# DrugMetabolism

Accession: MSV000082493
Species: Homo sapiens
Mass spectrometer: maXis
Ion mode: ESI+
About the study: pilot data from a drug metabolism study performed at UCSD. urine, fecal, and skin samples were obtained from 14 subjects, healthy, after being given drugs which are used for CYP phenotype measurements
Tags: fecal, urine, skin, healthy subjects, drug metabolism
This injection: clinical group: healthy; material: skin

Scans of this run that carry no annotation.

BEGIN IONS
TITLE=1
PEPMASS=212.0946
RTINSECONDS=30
105.0294 16
106.0345 4
117.0160 3
126.0513 26
127.0578 3
140.0338 4
147.0509 5
149.0305 4
149.0584 100
150.0600 11
152.0358 4
165.0493 6
169.1245 5
177.0690 5
181.0439 4
193.1208 5
195.0329 6
195.1142 4
212.0928 86
END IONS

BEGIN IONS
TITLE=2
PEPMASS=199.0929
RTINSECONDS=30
91.0515 25
112.0370 37
115.0228 37
126.0546 100
143.0688 41
152.0453 48
153.0509 48
156.9794 48
160.0411 52
166.0206 35
170.1066 37
176.0188 52
181.0975 38
184.0705 46
188.0331 54
191.0939 54
END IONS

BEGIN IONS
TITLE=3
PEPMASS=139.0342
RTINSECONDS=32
97.0258 5
97.0606 11
111.0002 5
119.0430 6
122.0327 8
122.0534 7
125.0186 8
139.0356 100
END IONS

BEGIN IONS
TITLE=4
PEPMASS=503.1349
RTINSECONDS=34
127.0850 8
142.1294 11
204.2229 11
222.1035 7
245.0851 8
246.9622 8
287.0262 8
309.0624 8
323.0742 10
326.0788 8
329.0282 8
329.1099 9
340.0925 8
346.0255 11
361.9834 10
369.0476 7
372.0128 8
374.9583 8
383.1348 7
427.0608 7
428.9225 10
503.1377 100
END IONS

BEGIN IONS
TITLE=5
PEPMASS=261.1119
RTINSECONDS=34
84.0779 6
106.0336 6
116.0313 7
117.0283 10
137.0586 8
139.0866 6
149.0579 6
151.0371 5
164.9836 4
173.1308 6
174.0207 8
177.0277 8
182.9938 7
183.0467 5
191.0229 6
192.9985 6
225.0701 6
226.0295 7
238.8716 7
242.1378 5
244.0251 5
261.1105 100
END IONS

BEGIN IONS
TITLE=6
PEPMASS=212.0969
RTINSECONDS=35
87.0409 21
105.0298 41
109.0589 6
116.0646 6
119.0833 6
121.0953 5
126.0510 50
127.0600 5
149.0582 100
150.0601 6
155.0710 5
160.9985 6
165.1094 7
167.0688 6
168.0679 6
193.0349 13
194.0484 5
200.0440 5
203.0018 4
205.0575 5
END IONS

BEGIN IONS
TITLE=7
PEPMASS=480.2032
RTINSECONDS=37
120.0797 31
132.9547 7
149.0575 8
166.0865 100
167.0840 6
212.1307 7
223.0645 9
251.1324 6
261.1225 8
264.0584 6
268.9652 9
269.1112 10
289.0564 8
293.9478 8
307.1062 7
337.1030 31
342.8922 8
353.0798 9
363.2164 6
397.0604 6
424.9106 6
446.0627 6
END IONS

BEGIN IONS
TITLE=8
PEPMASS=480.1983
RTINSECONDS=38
120.0783 30
149.0617 7
150.0658 8
166.0833 100
167.0907 9
216.0403 7
253.0444 9
261.1081 9
292.9094 5
316.1235 9
317.0974 7
337.1054 56
339.1134 6
349.2041 7
363.0801 5
365.1066 7
369.0255 7
381.0451 5
388.0887 8
396.1774 6
412.8704 7
447.0817 7
END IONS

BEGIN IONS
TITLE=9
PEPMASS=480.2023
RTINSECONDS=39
116.0741 9
120.0806 31
121.0800 5
166.0851 100
167.0841 18
168.0890 8
193.0445 5
228.0640 4
262.8951 4
264.1204 5
267.1144 5
282.1332 5
301.0238 6
325.1956 5
337.1083 24
338.1159 6
375.1236 5
399.0458 4
407.9694 4
410.0781 4
416.0564 6
END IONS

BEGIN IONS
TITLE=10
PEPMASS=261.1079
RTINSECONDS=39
98.9773 6
130.0247 6
154.9290 6
163.9744 7
175.0586 4
177.0642 6
185.0228 6
190.0480 6
200.0651 8
201.0726 7
202.9968 5
204.0516 6
215.0776 8
225.1462 5
227.1620 4
244.0867 12
245.0258 5
261.1085 100
END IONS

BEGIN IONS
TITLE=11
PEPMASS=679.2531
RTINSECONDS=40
207.0235 5
212.0300 5
217.0080 4
308.0329 8
319.9355 6
337.1073 42
338.1010 15
365.1368 100
365.1884 7
366.1544 13
400.9822 5
421.0074 5
432.9742 6
435.7507 4
462.0504 8
523.8710 5
560.8477 4
588.9414 4
664.1532 4
END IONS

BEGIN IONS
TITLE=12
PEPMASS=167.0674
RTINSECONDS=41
84.9550 9
103.0538 4
120.0777 100
121.0806 13
131.0475 8
149.0592 5
167.0670 28
END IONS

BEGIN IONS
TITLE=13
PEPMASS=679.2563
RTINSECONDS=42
283.0953 7
309.0996 5
337.0511 12
337.1027 60
338.1114 9
365.1348 100
366.1422 60
367.1511 8
368.1526 6
371.0463 5
382.9630 6
387.0068 11
408.9467 6
421.9832 6
440.0692 5
448.8662 6
465.0547 5
505.0883 5
514.2004 8
567.0609 6
659.8438 7
676.7568 6
END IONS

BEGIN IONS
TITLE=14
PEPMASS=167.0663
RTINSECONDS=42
83.9701 6
84.9551 35
93.0624 9
105.0292 7
120.0774 100
124.0308 7
125.0348 9
125.9862 7
132.0503 7
141.0108 8
145.0152 9
149.0574 8
163.0332 12
167.0667 87
END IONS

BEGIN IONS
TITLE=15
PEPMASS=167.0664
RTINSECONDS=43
84.9580 8
98.9724 5
105.0321 23
120.0788 100
125.9859 15
131.0474 7
136.9210 6
143.9953 15
149.1333 5
151.0939 6
154.0396 11
162.0113 7
167.0663 81
END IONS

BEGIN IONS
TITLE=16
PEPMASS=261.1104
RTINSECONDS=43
101.0542 5
118.0849 7
142.0360 5
169.0578 5
178.9956 8
181.0457 6
201.0405 9
205.0278 8
213.0797 8
232.9158 6
244.1126 6
257.0063 6
261.1096 100
END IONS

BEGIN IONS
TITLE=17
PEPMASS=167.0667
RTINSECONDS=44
84.9541 20
97.0667 5
102.9675 5
105.0272 13
111.0234 8
120.0793 33
121.0589 5
121.0786 6
125.9854 10
140.1041 5
141.0857 5
143.9964 11
148.0709 3
150.0832 4
151.0440 5
162.9673 5
167.0674 100
END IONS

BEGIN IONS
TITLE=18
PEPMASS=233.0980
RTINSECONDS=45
97.0600 51
127.0363 54
169.0447 70
190.9652 68
200.0997 65
209.0623 100
210.9707 78
211.9348 78
214.1446 76
214.9431 59
215.0888 62
218.0768 62
END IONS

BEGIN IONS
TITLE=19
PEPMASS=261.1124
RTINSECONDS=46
125.0901 7
130.9391 8
136.0807 7
141.0178 10
144.0964 9
146.0538 7
150.1236 12
167.0345 6
195.0109 12
199.0984 14
201.0422 9
207.1358 7
208.9989 8
214.1546 8
216.1116 8
218.9971 7
226.9571 8
241.0682 10
242.1402 8
243.1355 12
259.0966 7
261.1120 100
END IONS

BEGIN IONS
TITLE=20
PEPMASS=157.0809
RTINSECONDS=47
97.0255 11
97.0612 10
98.0277 7
111.0778 5
120.0850 6
125.0029 12
138.0956 8
140.9863 5
142.9805 7
146.0170 8
157.0829 100
END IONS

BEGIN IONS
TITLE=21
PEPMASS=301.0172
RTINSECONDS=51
93.0674 7
107.0611 7
123.0394 10
149.9939 11
157.0140 9
157.0811 7
184.0763 9
185.0783 10
186.0875 24
204.0301 14
221.0592 100
223.0568 23
226.9448 10
238.0078 8
261.0132 9
274.0241 10
282.1048 7
283.1747 6
283.9601 6
285.2472 6
299.0077 13
299.2393 8
END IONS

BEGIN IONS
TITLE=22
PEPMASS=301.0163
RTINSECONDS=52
75.0039 6
151.0356 11
157.0779 12
158.0864 5
163.0402 10
183.0566 8
185.0578 6
185.0825 10
186.0865 5
193.0296 5
204.0322 10
221.0591 100
222.0621 13
223.0582 22
226.9814 6
233.0658 5
239.1075 5
255.9699 5
260.1241 9
271.9693 5
296.7815 5
301.0119 10
END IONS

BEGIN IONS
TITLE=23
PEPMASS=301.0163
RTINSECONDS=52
157.0818 8
163.0443 3
167.0773 4
183.0988 4
185.0768 5
186.0912 13
205.0633 3
219.0457 5
221.0588 100
222.0616 15
223.0587 17
224.0127 4
224.0604 3
263.0589 3
301.0139 6
END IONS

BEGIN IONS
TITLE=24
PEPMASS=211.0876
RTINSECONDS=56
89.0462 8
95.0440 12
105.0291 28
120.0364 6
143.0287 5
149.0569 100
150.0611 35
155.0392 10
157.0108 6
163.9396 5
165.9928 7
166.9410 6
167.0323 6
168.0715 11
175.0053 5
175.1430 10
178.0586 6
183.0449 13
193.0821 12
195.1159 5
205.0238 10
211.0913 76
END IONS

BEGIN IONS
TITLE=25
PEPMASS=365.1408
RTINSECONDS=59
123.0456 3
123.1125 3
163.0692 3
194.0734 2
195.0275 2
199.1762 3
223.0382 2
233.0806 10
243.0456 2
255.0491 3
266.0722 2
270.9960 2
273.9040 2
296.0937 4
310.0084 2
337.1663 2
340.8087 2
362.1234 3
365.1378 100
END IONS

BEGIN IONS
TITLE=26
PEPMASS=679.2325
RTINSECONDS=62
168.0767 7
213.0691 4
213.1113 4
293.9188 5
308.0681 7
334.9380 5
337.0357 4
337.0836 7
337.1141 23
338.1151 6
339.1128 5
343.1222 4
363.1903 5
365.1367 100
366.1401 14
369.2227 4
412.9155 5
439.1960 6
499.5764 6
501.1042 10
603.8389 4
671.8859 4
END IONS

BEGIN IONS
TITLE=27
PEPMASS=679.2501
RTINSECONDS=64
337.0618 5
337.1030 51
338.1055 12
339.1126 7
340.1049 6
363.0980 5
365.1367 100
366.1404 21
367.1360 6
416.9910 4
422.0031 4
428.9749 4
453.4860 7
464.2950 7
500.9658 5
522.0247 4
522.9225 5
536.8987 6
595.7468 5
612.8557 5
617.0806 6
674.8748 4
END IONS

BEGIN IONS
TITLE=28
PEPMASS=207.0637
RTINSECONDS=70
105.0262 6
112.0336 10
129.0348 6
129.0903 6
139.0691 10
149.0998 7
160.1129 6
163.1112 5
173.1353 7
178.9992 9
185.0816 10
189.1293 6
196.1151 12
207.0607 100
END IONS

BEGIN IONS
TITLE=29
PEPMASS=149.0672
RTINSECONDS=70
105.0301 100
121.0194 15
126.0380 14
135.0279 16
138.0910 15
END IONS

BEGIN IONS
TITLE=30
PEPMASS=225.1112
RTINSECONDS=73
131.9704 7
149.0583 8
162.0841 9
162.1088 8
163.9426 6
167.0661 7
182.0837 7
186.9948 11
206.0794 42
209.1598 7
210.1535 7
212.0779 9
225.1121 100
END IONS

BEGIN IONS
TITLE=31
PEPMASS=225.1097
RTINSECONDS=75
95.0841 7
112.9520 8
127.1104 5
136.9216 7
145.9391 12
149.1302 7
167.1427 6
177.9548 8
178.1150 7
183.0684 9
204.0570 8
206.0814 23
225.1074 100
END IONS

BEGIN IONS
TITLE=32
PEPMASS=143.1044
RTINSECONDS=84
83.0452 8
83.0645 7
83.0788 10
85.0595 20
97.0953 8
107.0807 10
120.0196 7
125.0129 7
125.0557 5
125.0951 84
126.0956 6
143.1062 100
END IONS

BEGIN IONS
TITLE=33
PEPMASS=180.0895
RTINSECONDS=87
117.0896 6
125.0925 6
140.9611 8
143.1038 7
144.0807 8
152.9480 6
159.0876 7
162.0844 6
163.0763 8
166.0189 7
168.0868 8
171.0847 92
173.1024 4
180.0899 100
END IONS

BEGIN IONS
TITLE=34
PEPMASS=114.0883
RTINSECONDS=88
90.9421 11
95.0439 4
97.0591 4
100.0268 6
108.9550 5
114.0884 100
END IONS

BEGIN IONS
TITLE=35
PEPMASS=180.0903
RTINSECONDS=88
83.0811 5
125.0942 10
127.0493 5
161.0605 5
162.0787 10
170.9900 5
171.0847 100
172.0534 6
180.0884 50
END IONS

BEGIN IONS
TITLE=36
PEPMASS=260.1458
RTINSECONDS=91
85.0600 5
97.0935 5
100.0322 5
124.0892 5
125.0914 15
127.0046 4
134.0215 5
142.0665 5
142.9768 4
143.1050 21
152.0592 4
155.0266 5
155.9778 6
156.9547 5
160.0742 5
171.0854 63
180.0906 100
186.0886 4
187.0516 6
192.0988 5
217.0776 10
226.9976 6
END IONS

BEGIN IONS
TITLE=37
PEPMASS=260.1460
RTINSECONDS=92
124.0130 3
125.0926 10
132.1015 5
143.1028 15
162.0829 7
171.0849 29
180.0898 100
181.0921 4
199.0603 5
217.0432 4
231.0886 6
END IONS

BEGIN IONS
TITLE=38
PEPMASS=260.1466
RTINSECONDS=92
143.1077 13
159.0336 6
171.0838 47
180.0910 100
181.0932 7
198.1156 5
199.0660 7
217.0703 8
231.0715 6
241.1061 3
243.0320 10
244.1141 4
END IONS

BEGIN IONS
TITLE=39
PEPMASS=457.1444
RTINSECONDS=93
143.1062 5
183.0956 17
225.1113 5
257.9923 5
276.0808 7
284.1088 5
295.0508 8
296.0254 5
297.0338 67
298.0388 10
299.0437 9
299.1346 6
306.0250 7
307.0404 6
312.9933 5
315.0422 100
316.0504 10
330.0613 8
369.0086 7
383.2842 5
400.0793 5
428.0637 7
END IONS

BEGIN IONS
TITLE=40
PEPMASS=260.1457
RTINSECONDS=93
107.0868 5
125.0965 4
143.1032 31
151.0642 4
155.0330 3
160.0022 3
163.0056 4
171.0839 42
173.9487 4
180.0891 100
182.0833 4
183.0641 3
201.0414 3
215.0352 4
217.0780 13
231.0547 3
231.0787 6
237.9869 4
242.1553 3
243.0345 5
END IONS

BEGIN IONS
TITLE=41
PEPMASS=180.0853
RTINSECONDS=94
105.0301 4
123.8939 3
125.1022 4
128.0585 4
144.0614 6
145.0129 3
162.0829 10
171.0838 100
END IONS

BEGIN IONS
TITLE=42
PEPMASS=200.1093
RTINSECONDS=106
139.9501 9
140.0426 40
141.0515 5
146.9619 8
148.0153 6
149.0216 7
150.0399 6
153.0883 9
154.0824 5
157.0463 11
158.0026 10
165.0871 11
175.9703 7
176.9670 5
183.1049 6
197.0452 9
200.1055 100
END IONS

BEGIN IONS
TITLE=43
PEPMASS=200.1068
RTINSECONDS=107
88.9633 6
95.0841 6
97.0602 7
123.0428 6
128.9522 11
139.0711 7
153.0896 8
155.0624 6
158.0521 6
158.9576 6
164.9894 5
165.0765 6
167.0333 5
174.0827 6
176.0125 6
176.9656 11
177.0028 6
182.0940 7
190.0782 8
190.9305 5
194.9912 6
200.1046 100
END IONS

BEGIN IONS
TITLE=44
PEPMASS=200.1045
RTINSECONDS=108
93.0535 6
107.0451 4
117.0349 6
123.0419 5
127.0769 6
139.1095 6
140.0307 6
140.0560 9
141.9528 5
146.9558 5
147.9462 8
155.0735 7
158.9597 5
160.9574 5
171.0480 5
172.1014 6
172.9727 6
181.0953 5
181.1205 5
182.0785 12
182.1160 4
200.1069 100
END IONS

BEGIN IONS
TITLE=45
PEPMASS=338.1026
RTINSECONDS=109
125.0919 3
181.0819 100
182.0897 6
183.0880 5
219.0891 6
311.0403 3
323.0990 4
END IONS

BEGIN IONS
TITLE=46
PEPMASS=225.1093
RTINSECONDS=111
84.9576 6
95.0824 5
105.0303 7
146.9307 6
149.0613 9
167.0354 5
167.1092 9
172.9477 7
173.0798 9
178.0612 8
184.0366 8
184.9706 6
191.0699 7
192.0579 6
194.9746 6
196.0656 8
196.9595 10
207.1321 6
208.0156 8
209.1502 6
225.1082 100
END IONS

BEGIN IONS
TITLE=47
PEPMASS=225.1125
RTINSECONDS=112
90.9443 42
99.0427 51
109.0998 100
123.0754 34
131.0010 46
138.9309 37
141.9562 47
151.0785 36
151.1065 36
181.0441 41
181.0848 71
192.0629 27
200.9737 53
205.0406 47
206.0440 39
207.1005 64
207.1418 44
221.0247 36
END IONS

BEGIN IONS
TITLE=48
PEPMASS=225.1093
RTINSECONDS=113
81.0652 7
105.0283 6
113.0922 5
127.0745 5
136.9317 5
151.0411 7
155.9762 7
159.9785 6
163.1074 7
171.0844 6
180.0448 6
193.0812 7
195.9649 5
198.9602 7
200.9878 6
203.0577 6
204.0568 5
207.1013 8
209.1533 12
213.9782 7
218.0695 7
225.1072 100
END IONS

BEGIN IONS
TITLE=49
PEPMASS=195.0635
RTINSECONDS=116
98.9719 6
109.0983 5
135.0439 6
139.0706 7
152.0747 7
164.9833 5
173.0148 5
177.1144 7
178.0972 14
179.1042 5
180.0166 7
183.0281 4
184.9599 6
191.0052 5
195.0611 100
END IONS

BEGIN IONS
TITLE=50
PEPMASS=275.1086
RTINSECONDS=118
97.0609 6
107.0695 9
123.0798 7
155.0696 6
173.0836 6
180.0896 7
186.0892 9
187.0582 14
200.1019 9
205.0671 6
213.0909 11
218.1056 11
235.0949 9
241.1106 6
255.1312 7
256.1482 7
258.1677 8
259.1132 16
260.1306 5
275.1112 100
END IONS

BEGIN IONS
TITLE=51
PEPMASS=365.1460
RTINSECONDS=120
142.9360 20
167.0708 37
183.1026 15
185.0483 14
199.0879 19
205.0837 100
221.0777 16
243.1044 15
269.0826 19
271.0854 24
273.1411 17
284.1088 16
311.0922 23
318.0999 35
324.0916 15
330.1755 17
337.2072 24
363.0555 17
363.1018 14
END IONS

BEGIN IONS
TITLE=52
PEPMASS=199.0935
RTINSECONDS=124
92.0520 7
93.0644 6
95.0334 6
99.0432 5
101.0564 6
107.0831 8
125.0911 7
139.0876 7
140.0443 6
141.0900 7
153.0873 5
157.0285 8
158.8912 7
158.9550 14
165.0924 7
167.0567 5
168.9485 6
181.0919 19
183.0540 5
183.0937 8
193.0044 7
199.0946 100
END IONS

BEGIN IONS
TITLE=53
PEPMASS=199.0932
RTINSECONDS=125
113.9596 5
121.0971 8
126.0529 5
128.9482 7
138.0522 3
139.0689 3
153.0996 7
163.0745 4
170.0575 3
171.0098 3
174.9722 4
180.0715 4
181.0889 11
183.0979 10
184.0714 7
199.0927 100
END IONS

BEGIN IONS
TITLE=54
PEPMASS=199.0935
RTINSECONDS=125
81.0658 5
86.0518 6
98.9740 4
106.9866 6
109.0957 5
115.0034 5
123.0434 5
130.0121 6
134.0471 6
152.0569 7
153.1307 6
157.0579 5
158.9593 5
160.0477 6
163.0749 6
166.0609 10
167.0690 17
168.0760 10
174.9719 4
181.0884 42
183.1005 21
199.0945 100
END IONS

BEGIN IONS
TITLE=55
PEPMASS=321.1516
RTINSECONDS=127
89.0191 4
136.0740 3
139.0345 3
149.0271 3
162.9965 3
178.0662 4
191.0630 3
193.0165 3
225.1233 4
237.1274 3
255.0261 3
255.0583 3
276.1676 3
298.0762 3
301.0956 3
303.1431 61
303.2867 3
304.1422 12
319.1400 4
319.1647 3
319.2232 4
321.1525 100
END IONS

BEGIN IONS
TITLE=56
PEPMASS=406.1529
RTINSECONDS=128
101.0554 4
104.0640 5
123.0417 7
151.0318 8
163.0692 6
181.0494 4
193.0452 11
203.0479 4
205.0813 5
207.0640 4
207.1085 5
223.0869 7
255.0961 4
263.0159 5
280.1713 5
302.0627 4
303.0877 100
304.0866 15
306.0761 6
314.0643 4
345.0764 4
387.0997 7
END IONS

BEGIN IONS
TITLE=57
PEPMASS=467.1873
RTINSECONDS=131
151.0340 4
181.0145 4
226.0815 5
227.1207 4
233.0795 12
248.0742 5
251.0869 8
265.1039 8
266.7015 4
267.1208 9
268.1186 5
269.1633 8
273.0861 5
286.1461 4
317.1301 4
337.1142 4
384.0849 4
403.1837 6
464.1725 4
465.1328 6
465.1800 5
467.1871 100
END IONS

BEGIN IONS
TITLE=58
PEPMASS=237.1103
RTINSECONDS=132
86.0559 10
105.0311 8
113.9610 7
145.0107 8
145.0845 6
150.0031 6
155.1111 8
160.9877 8
163.0829 15
178.0535 6
179.0339 8
189.0797 15
190.9846 16
200.0702 11
201.0671 7
213.0011 7
219.0845 10
220.0842 9
220.1082 9
221.1070 8
229.1102 8
237.1110 100
END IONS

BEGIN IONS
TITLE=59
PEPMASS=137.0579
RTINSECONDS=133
83.0445 7
122.0350 17
137.0575 100
END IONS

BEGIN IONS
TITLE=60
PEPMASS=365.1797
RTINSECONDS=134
97.0251 2
153.1201 2
167.0710 3
182.0547 2
183.0582 3
185.0774 9
187.0349 2
205.0837 4
217.1086 2
249.1232 2
275.0707 2
294.0800 4
296.0881 2
301.0756 2
308.1606 2
324.2110 3
345.0988 3
347.1043 2
347.1663 32
348.1758 6
363.1677 7
365.1768 100
END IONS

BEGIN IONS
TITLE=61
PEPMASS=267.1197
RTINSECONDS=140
79.0435 7
95.0820 9
97.0256 6
119.0496 6
120.0838 8
141.0862 9
143.0491 7
152.0176 7
157.1968 14
163.0420 10
164.1066 9
187.0419 7
197.0105 7
200.0384 6
203.1327 9
207.0691 8
234.9945 7
249.1078 15
250.1218 14
265.1001 7
265.1454 12
267.1181 100
END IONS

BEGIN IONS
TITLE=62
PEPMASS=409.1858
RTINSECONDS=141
86.0951 2
143.0337 2
180.0829 2
183.0696 4
214.0827 3
215.0908 2
217.1071 3
218.1461 3
223.0924 5
243.0659 2
278.1595 3
293.0825 4
325.1034 2
371.1392 3
375.1122 3
389.1243 5
390.1281 2
391.1545 4
391.1965 13
407.0963 2
407.1852 10
409.1873 100
END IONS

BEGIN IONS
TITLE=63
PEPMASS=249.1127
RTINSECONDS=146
95.0428 7
99.0414 9
127.0705 9
129.0685 6
131.0871 14
137.0562 7
159.0529 10
159.0814 17
161.0957 7
165.0876 10
180.1009 7
187.0720 9
191.0619 14
192.0645 8
194.0896 9
200.0661 7
202.1288 9
208.1376 12
219.1180 16
230.0455 7
232.0861 7
249.1141 100
END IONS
